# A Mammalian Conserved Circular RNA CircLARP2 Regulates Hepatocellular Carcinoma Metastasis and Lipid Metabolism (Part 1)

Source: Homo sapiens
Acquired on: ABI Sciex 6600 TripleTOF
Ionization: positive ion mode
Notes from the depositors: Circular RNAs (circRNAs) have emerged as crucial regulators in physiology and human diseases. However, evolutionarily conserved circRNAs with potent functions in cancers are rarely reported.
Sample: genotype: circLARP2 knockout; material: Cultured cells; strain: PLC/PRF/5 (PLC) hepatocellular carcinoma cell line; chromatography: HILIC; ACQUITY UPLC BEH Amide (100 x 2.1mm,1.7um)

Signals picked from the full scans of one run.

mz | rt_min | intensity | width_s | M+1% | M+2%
835.174 | 13.86 | 7.8e6 | 12 | - | -
1649.863 | 13.86 | 5.2e6 | 7 | 94 | -
1242.016 | 13.86 | 3.7e6 | 10 | 150 | -
744.588 | 13.86 | 2.0e6 | 30 | - | -
1652.371 | 13.88 | 1.8e7 | 8 | 118 | 71
1641.878 | 13.88 | 1.2e7 | 6 | 63 | -
1652.872 | 13.88 | 1.1e7 | 6 | 185 | -
339.289 | 13.88 | 1.1e7 | 9 | 18 | -
894.693 | 13.88 | 1.1e7 | 11 | 67 | -
1642.381 | 13.88 | 1.1e7 | 6 | - | -
631.564 | 13.88 | 9.7e6 | 5 | 40 | -
605.550 | 13.88 | 8.6e6 | 14 | 45 | -
666.603 | 13.88 | 6.9e6 | 10 | 58 | -
367.320 | 13.88 | 6.2e6 | 10 | - | -
1243.022 | 13.88 | 5.3e6 | 9 | - | -
1650.367 | 13.88 | 3.9e6 | 8 | 128 | -
1460.232 | 13.88 | 3.6e6 | 7 | 100 | -
1655.382 | 13.88 | 3.4e6 | 7 | - | -
1234.532 | 13.88 | 3.2e6 | 8 | 107 | -
874.650 | 13.88 | 1.8e6 | 8 | - | -
853.653 | 13.90 | 2.6e7 | 12 | 60 | -
842.661 | 13.90 | 3.7e6 | 9 | - | -
842.157 | 13.90 | 2.1e6 | 7 | - | -
718.572 | 13.90 | 2.0e6 | 29 | - | -
1245.026 | 13.91 | 7.5e6 | 6 | 153 | -
778.607 | 13.91 | 6.4e6 | 15 | 55 | -
810.679 | 13.91 | 3.7e6 | 7 | - | -
800.650 | 13.92 | 2.4e6 | 8 | - | -
748.617 | 13.92 | 1.8e6 | 23 | - | -
790.667 | 13.94 | 5.3e6 | 9 | 45 | 15
618.617 | 13.94 | 2.9e6 | 6 | 44 | -
603.531 | 13.95 | 1.3e7 | 5 | 46 | -
645.542 | 13.95 | 1.0e7 | 6 | 43 | -
636.628 | 13.95 | 9.4e6 | 5 | 44 | -
854.698 | 13.95 | 9.3e6 | 9 | - | -
905.666 | 13.95 | 7.4e6 | 8 | 63 | -
868.667 | 13.95 | 3.8e6 | 7 | 54 | -
899.652 | 13.95 | 3.5e6 | 14 | 61 | -
867.660 | 13.95 | 3.5e6 | 7 | - | -
850.671 | 13.95 | 2.8e6 | 5 | 52 | -
838.182 | 13.95 | 2.3e6 | 5 | - | -
671.558 | 13.97 | 1.1e7 | 6 | 51 | 12
863.696 | 13.97 | 6.3e6 | 7 | 45 | -
629.547 | 13.97 | 6.1e6 | 5 | - | -
1150.818 | 13.97 | 3.1e6 | 6 | 69 | 36
782.566 | 13.97 | 2.8e6 | 8 | 43 | -
1172.799 | 13.97 | 2.6e6 | 5 | 67 | -
687.531 | 13.97 | 2.3e6 | 6 | 49 | -
918.692 | 13.97 | 2.3e6 | 8 | 58 | -
658.609 | 13.97 | 2.1e6 | 5 | - | -
967.637 | 13.97 | 2.0e6 | 6 | 61 | -
610.612 | 13.98 | 5.7e6 | 6 | 48 | -
592.602 | 13.98 | 2.0e6 | 5 | 49 | -
697.573 | 14.00 | 2.9e6 | 6 | 49 | -
866.699 | 14.01 | 2.9e6 | 10 | 54 | -
580.602 | 14.01 | 2.9e6 | 6 | 47 | -
693.688 | 14.06 | 1.5e7 | 7 | 46 | -
1341.307 | 14.06 | 2.3e6 | 6 | 113 | -
1296.248 | 14.07 | 2.1e7 | 5 | 88 | 48
600.606 | 14.07 | 1.7e7 | 5 | 50 | -
282.278 | 14.07 | 1.7e7 | 9 | 29 | -
686.583 | 14.07 | 1.7e7 | 8 | 53 | 16
828.645 | 14.07 | 1.3e7 | 7 | 57 | 17
749.747 | 14.07 | 1.0e7 | 5 | 62 | 21
721.717 | 14.07 | 7.7e6 | 5 | 59 | -
988.764 | 14.07 | 6.6e6 | 6 | - | -
692.664 | 14.07 | 6.5e6 | 8 | - | -
252.268 | 14.07 | 4.6e6 | 9 | 18 | -
687.627 | 14.07 | 4.2e6 | 5 | 54 | -
646.647 | 14.07 | 4.0e6 | 7 | 56 | -
1010.746 | 14.07 | 3.7e6 | 7 | 54 | 22
732.584 | 14.07 | 3.4e6 | 6 | 54 | -
692.618 | 14.07 | 2.3e6 | 8 | - | -
266.283 | 14.07 | 2.0e6 | 7 | - | -
820.700 | 14.08 | 2.5e7 | 6 | 65 | 15
860.693 | 14.08 | 1.8e7 | 5 | 54 | 18
976.764 | 14.08 | 1.8e7 | 6 | 52 | 16
838.714 | 14.08 | 1.5e7 | 5 | 66 | 16
652.659 | 14.08 | 1.4e7 | 5 | 44 | -
658.648 | 14.08 | 1.4e7 | 5 | 49 | 12
802.630 | 14.08 | 1.2e7 | 9 | - | -
998.746 | 14.08 | 8.7e6 | 5 | 49 | 25
735.731 | 14.08 | 7.7e6 | 6 | 56 | 14
661.611 | 14.08 | 4.6e6 | 8 | 49 | -
970.754 | 14.08 | 4.2e6 | 8 | - | -
1367.912 | 14.08 | 4.0e6 | 7 | 63 | 33
1389.894 | 14.08 | 3.2e6 | 6 | 62 | -
878.659 | 14.08 | 2.8e6 | 5 | 47 | -
747.607 | 14.08 | 2.2e6 | 26 | - | -
798.634 | 14.08 | 2.1e6 | 5 | - | -
522.560 | 14.08 | 2.0e6 | 4 | - | -
1292.215 | 14.11 | 2.4e7 | 6 | 95 | 44
824.688 | 14.11 | 2.1e6 | 28 | 42 | -
1270.232 | 14.12 | 8.8e6 | 6 | 112 | 43
1483.302 | 14.12 | 7.8e6 | 6 | 54 | 22
803.634 | 14.12 | 6.3e6 | 8 | 29 | -
667.673 | 14.12 | 5.1e6 | 10 | 53 | -
723.730 | 14.12 | 2.9e6 | 9 | 44 | -
660.567 | 14.12 | 2.6e6 | 9 | 53 | -
1461.318 | 14.12 | 2.5e6 | 6 | - | -
636.627 | 14.14 | 5.6e6 | 8 | 62 | -
772.619 | 14.14 | 3.5e6 | 24 | - | -
709.716 | 14.14 | 1.9e6 | 6 | 52 | -
1266.199 | 14.15 | 1.6e7 | 5 | 89 | 37
852.646 | 14.15 | 1.5e7 | 8 | 53 | -
843.730 | 14.15 | 7.6e6 | 9 | 54 | 21
1244.217 | 14.15 | 6.1e6 | 5 | 80 | 33
574.591 | 14.15 | 5.3e6 | 8 | 44 | -
711.627 | 14.15 | 4.5e6 | 6 | 49 | -
1434.300 | 14.15 | 2.7e6 | 6 | 125 | 57
695.697 | 14.15 | 2.2e6 | 11 | 51 | -
1456.283 | 14.17 | 1.4e7 | 6 | 95 | 48
651.646 | 14.17 | 1.1e7 | 7 | - | -
1624.386 | 14.17 | 8.6e6 | 6 | 125 | 78
602.623 | 14.17 | 4.0e6 | 7 | 47 | -
666.650 | 14.17 | 3.8e6 | 7 | - | -
913.816 | 14.17 | 2.1e6 | 7 | - | -
614.622 | 14.18 | 3.1e7 | 7 | 47 | 13
1646.367 | 14.18 | 1.9e7 | 7 | 110 | 68
857.753 | 14.20 | 1.5e7 | 7 | 53 | 19
674.643 | 14.20 | 3.8e6 | 8 | 46 | -
236.237 | 14.20 | 3.7e6 | 7 | - | -
656.632 | 14.21 | 1.1e7 | 9 | 47 | -
856.735 | 14.21 | 3.1e6 | 5 | - | -
922.723 | 14.21 | 2.5e6 | 9 | 60 | -
842.703 | 14.21 | 2.4e6 | 6 | - | -
696.625 | 14.21 | 2.2e6 | 12 | 66 | -
854.698 | 14.23 | 2.4e7 | 10 | 50 | -
884.708 | 14.23 | 1.6e7 | 10 | 59 | 18
850.652 | 14.23 | 1.5e7 | 9 | 52 | -
988.764 | 14.23 | 9.2e6 | 6 | 61 | 22
1482.298 | 14.23 | 8.1e6 | 5 | - | -
880.714 | 14.23 | 6.8e6 | 9 | 68 | -
904.713 | 14.23 | 5.4e6 | 8 | 70 | -
646.648 | 14.23 | 5.2e6 | 6 | 56 | -
902.662 | 14.23 | 2.3e6 | 5 | - | -
839.695 | 14.24 | 1.9e7 | 9 | 58 | -
1010.746 | 14.24 | 6.2e6 | 6 | 59 | 18
970.754 | 14.24 | 4.7e6 | 7 | 55 | 23
838.683 | 14.24 | 4.5e6 | 18 | - | -
802.667 | 14.24 | 4.2e6 | 10 | - | -
671.559 | 14.24 | 3.9e6 | 5 | 37 | -
832.676 | 14.24 | 3.1e6 | 8 | 54 | -
896.648 | 14.24 | 3.0e6 | 9 | 64 | -
613.610 | 14.25 | 1.0e7 | 8 | - | -
692.665 | 14.25 | 4.5e6 | 9 | - | -
600.606 | 14.25 | 3.3e6 | 8 | - | -
280.263 | 14.25 | 2.8e6 | 7 | 21 | -
262.252 | 14.27 | 1.8e7 | 7 | 21 | -
693.689 | 14.27 | 4.2e6 | 8 | - | -
1297.251 | 14.27 | 2.7e6 | 4 | 44 | -
1318.231 | 14.28 | 1.6e7 | 6 | 90 | 46
654.638 | 14.28 | 2.1e6 | 9 | 57 | -
686.583 | 14.30 | 9.6e6 | 7 | 44 | 15
828.682 | 14.32 | 2.8e7 | 15 | - | -
858.692 | 14.32 | 9.5e6 | 17 | 63 | -
906.257 | 14.32 | 8.4e6 | 6 | - | -
907.258 | 14.32 | 7.7e6 | 6 | 83 | 47
1227.841 | 14.32 | 6.4e6 | 6 | 63 | 25
1205.859 | 14.32 | 2.7e6 | 7 | 66 | 35
876.680 | 14.32 | 2.6e6 | 11 | 60 | -
851.698 | 14.33 | 1.8e7 | 10 | 51 | 16
659.558 | 14.33 | 2.3e6 | 11 | - | -
685.574 | 14.36 | 2.7e6 | 8 | - | -
490.498 | 14.38 | 2.9e6 | 9 | 36 | -
878.695 | 14.39 | 2.0e6 | 15 | 52 | -
1186.815 | 14.41 | 5.4e6 | 7 | 67 | 26
1164.833 | 14.41 | 4.2e6 | 7 | 74 | 26
826.664 | 14.43 | 2.8e6 | 11 | 49 | -
672.625 | 14.45 | 3.1e7 | 7 | 46 | 10
804.682 | 14.45 | 1.7e7 | 12 | 51 | 16
856.712 | 14.45 | 8.3e6 | 16 | 60 | -
633.636 | 14.45 | 7.3e6 | 7 | - | -
688.599 | 14.45 | 2.9e6 | 7 | 46 | 19
1322.262 | 14.45 | 2.0e6 | 5 | 88 | 29
808.701 | 14.48 | 5.9e6 | 7 | 53 | 20
826.711 | 14.48 | 4.0e6 | 7 | - | -
646.610 | 14.51 | 1.4e7 | 8 | 46 | -
652.655 | 14.51 | 8.4e6 | 11 | 50 | 11
606.617 | 14.51 | 7.3e6 | 7 | 45 | 10
634.646 | 14.51 | 2.8e6 | 10 | 48 | 10
906.730 | 14.51 | 2.3e6 | 14 | 55 | 18
836.693 | 14.53 | 2.2e7 | 7 | 55 | 16
814.714 | 14.53 | 8.3e6 | 7 | - | -
852.677 | 14.53 | 5.4e6 | 9 | 51 | -
880.714 | 14.53 | 4.6e6 | 13 | 53 | 28
536.576 | 14.53 | 2.6e6 | 8 | 49 | -
946.725 | 14.53 | 2.2e6 | 11 | 68 | -
684.625 | 14.56 | 2.2e7 | 7 | 48 | 12
662.643 | 14.56 | 1.1e7 | 7 | 53 | 11
700.598 | 14.56 | 2.3e6 | 6 | 48 | 19
668.654 | 14.59 | 8.3e6 | 8 | 49 | 11
690.636 | 14.59 | 4.2e6 | 7 | 52 | 9
1294.231 | 14.64 | 1.7e7 | 6 | 92 | 41
264.268 | 14.64 | 1.6e7 | 8 | 20 | 2
826.711 | 14.64 | 9.2e6 | 6 | 54 | 13
786.636 | 14.64 | 6.3e6 | 9 | 45 | -
680.664 | 14.64 | 3.4e6 | 8 | - | -
588.607 | 14.64 | 3.0e6 | 7 | 38 | -
737.747 | 14.64 | 2.6e6 | 6 | 69 | 11
709.717 | 14.64 | 2.5e6 | 6 | 45 | -
723.731 | 14.64 | 2.3e6 | 6 | 44 | 19
1272.249 | 14.64 | 1.9e6 | 6 | 95 | 51
681.688 | 14.66 | 3.5e6 | 7 | 62 | 11
600.607 | 14.67 | 2.5e7 | 8 | 46 | 12
848.693 | 14.67 | 2.3e7 | 8 | 53 | 20
1002.780 | 14.67 | 1.7e7 | 7 | 59 | 21
808.701 | 14.67 | 1.3e7 | 8 | 56 | 17
800.688 | 14.67 | 6.3e6 | 12 | 55 | 14
646.645 | 14.67 | 6.0e6 | 15 | 52 | 10
250.252 | 14.67 | 5.3e6 | 7 | 21 | -
675.587 | 14.67 | 3.9e6 | 8 | 31 | 10
924.739 | 14.67 | 2.2e6 | 19 | 56 | 23
864.668 | 14.67 | 1.9e6 | 8 | 49 | 23
1024.761 | 14.69 | 1.9e7 | 6 | 68 | 21
660.664 | 14.69 | 1.0e7 | 6 | 49 | 11
984.769 | 14.69 | 9.6e6 | 6 | 57 | 17
648.627 | 14.69 | 4.2e6 | 7 | - | -
688.621 | 14.69 | 2.5e6 | 6 | 45 | -
920.706 | 14.71 | 7.3e6 | 10 | 64 | -
624.627 | 14.72 | 6.4e6 | 8 | 48 | -
846.693 | 14.75 | 2.5e7 | 11 | 51 | -
868.674 | 14.75 | 3.5e6 | 10 | 48 | -
607.565 | 14.80 | 2.6e7 | 6 | 45 | 10
894.690 | 14.80 | 1.7e7 | 9 | 54 | 17
673.573 | 14.80 | 1.7e7 | 12 | 49 | -
341.304 | 14.80 | 9.9e6 | 8 | 23 | -
1230.115 | 14.80 | 8.8e6 | 7 | 89 | 44
663.531 | 14.80 | 7.9e6 | 8 | 36 | 12
1272.126 | 14.80 | 7.3e6 | 6 | 81 | 40
565.554 | 14.80 | 6.3e6 | 6 | 38 | 9
313.273 | 14.80 | 6.0e6 | 10 | 23 | -
642.601 | 14.80 | 5.0e6 | 6 | 43 | -
633.581 | 14.80 | 3.6e6 | 10 | 43 | -
1188.105 | 14.80 | 3.4e6 | 6 | 83 | 32
922.719 | 14.80 | 2.9e6 | 14 | 50 | -
395.351 | 14.80 | 2.6e6 | 10 | 34 | -
962.678 | 14.80 | 2.3e6 | 12 | 55 | 28
583.565 | 14.80 | 2.3e6 | 7 | 50 | -
668.618 | 14.80 | 2.2e6 | 12 | 50 | -
670.635 | 14.80 | 1.9e6 | 6 | 50 | -
1256.130 | 14.80 | 1.8e6 | 9 | 82 | 33
659.594 | 14.82 | 4.5e6 | 9 | 52 | 19
694.633 | 14.83 | 4.3e6 | 9 | 51 | -
699.588 | 14.86 | 1.9e7 | 9 | 47 | 12
865.712 | 14.86 | 1.5e7 | 9 | 55 | 16
339.289 | 14.86 | 3.4e6 | 13 | - | -
482.953 | 14.88 | 1.4e7 | 7 | 64 | -
631.562 | 14.88 | 9.1e6 | 14 | 47 | -
752.690 | 14.88 | 7.7e6 | 7 | 58 | 18
939.787 | 14.88 | 6.4e6 | 9 | 60 | 18
726.674 | 14.88 | 4.6e6 | 6 | 45 | 15
715.563 | 14.88 | 2.7e6 | 9 | 55 | 24
729.614 | 14.88 | 2.3e6 | 5 | 49 | 22
689.547 | 14.88 | 2.1e6 | 11 | 54 | -
425.377 | 14.88 | 2.0e6 | 7 | 30 | -
964.898 | 14.89 | 4.9e6 | 7 | 63 | 23
725.604 | 14.91 | 4.3e6 | 10 | 53 | 13
965.804 | 14.93 | 2.3e6 | 15 | 62 | -
657.578 | 14.95 | 7.4e6 | 9 | 42 | -
385.346 | 14.95 | 2.9e6 | 6 | 26 | -
635.652 | 14.96 | 1.7e7 | 6 | - | -
656.630 | 14.96 | 4.2e6 | 6 | 52 | -
268.299 | 14.98 | 2.0e6 | 8 | 18 | -
638.643 | 14.99 | 1.1e7 | 7 | 44 | -
620.633 | 14.99 | 4.2e6 | 7 | 49 | 11
660.625 | 14.99 | 4.0e6 | 7 | 45 | -
630.616 | 14.99 | 3.4e6 | 9 | 41 | -
608.633 | 15.01 | 1.5e7 | 6 | 45 | 11
980.276 | 15.01 | 4.9e6 | 7 | 94 | 81
698.641 | 15.03 | 2.8e7 | 6 | 50 | 12
714.615 | 15.03 | 2.7e6 | 5 | 48 | -
676.659 | 15.05 | 1.6e7 | 8 | 49 | 15
640.637 | 15.05 | 3.5e6 | 7 | 50 | -
852.643 | 15.05 | 2.2e6 | 8 | 65 | -
1348.277 | 15.07 | 3.6e6 | 6 | 104 | 52
862.708 | 15.09 | 2.5e7 | 7 | 66 | 19
660.662 | 15.09 | 2.1e7 | 6 | 47 | 12
830.661 | 15.09 | 1.7e7 | 6 | 46 | 16
737.748 | 15.09 | 1.1e7 | 7 | 42 | -
723.732 | 15.09 | 8.6e6 | 8 | 60 | 13
752.766 | 15.09 | 6.4e6 | 9 | - | -
689.642 | 15.09 | 5.8e6 | 6 | 51 | 14
577.518 | 15.09 | 4.8e6 | 12 | 38 | -
642.653 | 15.09 | 3.8e6 | 4 | 36 | -
292.299 | 15.09 | 3.2e6 | 8 | 23 | -
1512.343 | 15.09 | 3.0e6 | 5 | 73 | 57
603.533 | 15.09 | 2.7e6 | 16 | 61 | -
880.677 | 15.09 | 1.9e6 | 4 | - | -
1300.280 | 15.11 | 3.1e7 | 7 | 95 | 46
602.622 | 15.11 | 1.5e7 | 7 | 45 | 11
688.599 | 15.11 | 1.3e7 | 10 | 50 | 13
695.703 | 15.11 | 1.3e7 | 8 | - | -
694.680 | 15.11 | 5.8e6 | 11 | - | -
368.388 | 15.11 | 4.8e6 | 7 | 21 | -
252.268 | 15.11 | 4.3e6 | 7 | 13 | -
734.596 | 15.11 | 3.8e6 | 8 | - | -
740.612 | 15.11 | 3.0e6 | 8 | - | -
282.278 | 15.13 | 1.2e7 | 8 | 25 | -
1338.233 | 15.14 | 1.8e6 | 8 | 97 | 69
751.763 | 15.16 | 1.2e7 | 8 | - | -
696.706 | 15.16 | 6.5e6 | 8 | 29 | -
1345.338 | 15.16 | 4.5e6 | 6 | 92 | 47
718.613 | 15.16 | 2.3e6 | 8 | 52 | -
856.713 | 15.17 | 5.1e6 | 13 | 55 | -
882.729 | 15.17 | 3.7e6 | 12 | 65 | -
845.746 | 15.17 | 2.3e6 | 6 | 71 | -
310.310 | 15.17 | 2.2e6 | 8 | - | -
886.724 | 15.24 | 4.3e6 | 14 | 56 | 17
698.641 | 15.25 | 3.2e6 | 7 | 54 | -
536.437 | 15.31 | 4.2e6 | 8 | 47 | 11
840.685 | 15.36 | 5.1e6 | 6 | 66 | 19
817.609 | 15.36 | 2.6e6 | 6 | 59 | 21
795.628 | 15.38 | 3.0e6 | 6 | 54 | 18
678.675 | 15.38 | 2.3e6 | 6 | 55 | -
832.713 | 15.41 | 3.2e6 | 15 | 51 | 18
1345.916 | 15.43 | 4.7e6 | 10 | 80 | 35
858.729 | 15.43 | 4.7e6 | 17 | 59 | 19
1362.942 | 15.43 | 3.7e6 | 9 | 80 | 35
1367.897 | 15.43 | 2.7e6 | 9 | 82 | 40
674.641 | 15.45 | 1.5e7 | 6 | 46 | 11
634.648 | 15.45 | 9.5e6 | 7 | 49 | 12
383.330 | 15.45 | 2.4e6 | 9 | 27 | -
492.513 | 15.45 | 2.0e6 | 7 | 40 | -
622.648 | 15.47 | 5.5e6 | 6 | 44 | 10
602.622 | 15.50 | 4.4e6 | 6 | 47 | 13
1371.932 | 15.52 | 8.0e6 | 8 | 85 | 40
1388.958 | 15.52 | 6.0e6 | 8 | 85 | 43
1393.913 | 15.52 | 3.8e6 | 11 | 87 | 44
564.607 | 15.52 | 3.2e6 | 7 | 46 | 9
574.490 | 15.55 | 4.1e6 | 16 | - | -
686.641 | 15.57 | 1.9e7 | 6 | 47 | 12
664.659 | 15.57 | 1.6e7 | 7 | 48 | -
628.638 | 15.57 | 4.0e6 | 6 | 46 | 13
926.755 | 15.57 | 3.7e6 | 14 | 60 | 19
264.268 | 15.57 | 3.0e6 | 7 | - | -
708.696 | 15.57 | 2.0e6 | 7 | 24 | -
1054.295 | 15.62 | 4.4e6 | 6 | 100 | 103
941.803 | 15.64 | 2.2e7 | 7 | 59 | 20
701.604 | 15.64 | 1.6e7 | 12 | 48 | 13
652.659 | 15.64 | 1.4e7 | 6 | 45 | 12
874.724 | 15.64 | 9.1e6 | 9 | 51 | 16
1397.947 | 15.64 | 8.2e6 | 8 | 79 | 39
1414.973 | 15.64 | 4.7e6 | 10 | 88 | 49
922.722 | 15.64 | 4.5e6 | 8 | 50 | -
1419.927 | 15.64 | 4.0e6 | 8 | 86 | 54
963.785 | 15.64 | 3.4e6 | 7 | 70 | 18
661.612 | 15.64 | 3.3e6 | 11 | 47 | 13
717.578 | 15.64 | 2.8e6 | 7 | - | -
892.716 | 15.64 | 2.5e6 | 8 | 65 | 22
989.800 | 15.66 | 4.0e6 | 8 | 65 | 21
696.649 | 15.66 | 3.1e6 | 7 | 48 | 13
687.626 | 15.67 | 7.2e6 | 7 | 50 | 12
423.382 | 15.67 | 5.7e6 | 7 | 30 | -
522.560 | 15.67 | 4.1e6 | 6 | 42 | -
727.619 | 15.69 | 2.2e7 | 7 | 48 | 14
722.664 | 15.69 | 7.6e6 | 7 | 46 | 21
339.289 | 15.69 | 4.5e6 | 9 | 23 | -
743.594 | 15.69 | 3.8e6 | 8 | 59 | 26
750.695 | 15.69 | 3.8e6 | 7 | 53 | 16
753.635 | 15.69 | 2.4e6 | 8 | 49 | 16
675.589 | 15.71 | 3.2e6 | 8 | 44 | -
1359.932 | 15.71 | 2.8e6 | 10 | 85 | 33
993.835 | 15.71 | 2.2e6 | 15 | 70 | 26
578.622 | 15.73 | 2.0e6 | 7 | 41 | -
1447.959 | 15.76 | 2.1e6 | 13 | 73 | -
605.549 | 15.78 | 2.7e6 | 15 | 48 | 13
622.648 | 15.78 | 2.5e6 | 6 | 44 | -
963.727 | 15.78 | 2.2e6 | 5 | 58 | 23
1008.784 | 15.78 | 1.9e6 | 5 | 66 | 25
740.674 | 15.81 | 2.3e6 | 7 | 52 | -
690.784 | 15.81 | 1.9e6 | 7 | 50 | -
1385.948 | 15.83 | 3.9e6 | 9 | 92 | 36
766.690 | 15.83 | 3.8e6 | 10 | 54 | -
666.674 | 15.83 | 2.6e6 | 8 | 58 | -
887.686 | 15.84 | 1.2e7 | 6 | 64 | 22
903.660 | 15.84 | 9.6e6 | 6 | 59 | 27
738.659 | 15.84 | 3.4e6 | 9 | 50 | -
885.671 | 15.84 | 3.2e6 | 6 | 82 | -
865.704 | 15.86 | 7.5e6 | 6 | 60 | 22
681.632 | 15.86 | 5.6e6 | 6 | 56 | 12
618.653 | 15.86 | 4.3e6 | 6 | 48 | 9
908.747 | 15.86 | 3.6e6 | 7 | - | -
658.646 | 15.86 | 3.0e6 | 7 | 39 | -
863.689 | 15.86 | 2.7e6 | 7 | - | -
864.693 | 15.86 | 2.4e6 | 6 | - | -
268.299 | 15.86 | 2.4e6 | 6 | - | -
880.716 | 15.86 | 1.8e6 | 7 | 64 | -
910.760 | 15.88 | 4.0e6 | 8 | 60 | -
909.747 | 15.88 | 3.7e6 | 7 | - | -
1411.965 | 15.88 | 2.3e6 | 7 | 104 | 46
700.656 | 15.91 | 9.1e6 | 7 | 51 | 14
1347.931 | 15.93 | 8.9e6 | 10 | 81 | 36
1364.957 | 15.93 | 6.6e6 | 9 | 87 | 36
292.299 | 15.93 | 5.1e6 | 6 | 22 | -
1440.988 | 15.93 | 4.0e6 | 10 | 86 | -
722.712 | 15.93 | 2.4e6 | 6 | - | -
723.732 | 15.93 | 2.0e6 | 7 | 55 | -
642.653 | 15.95 | 7.1e6 | 7 | 59 | 12
792.705 | 15.95 | 4.9e6 | 14 | 59 | -
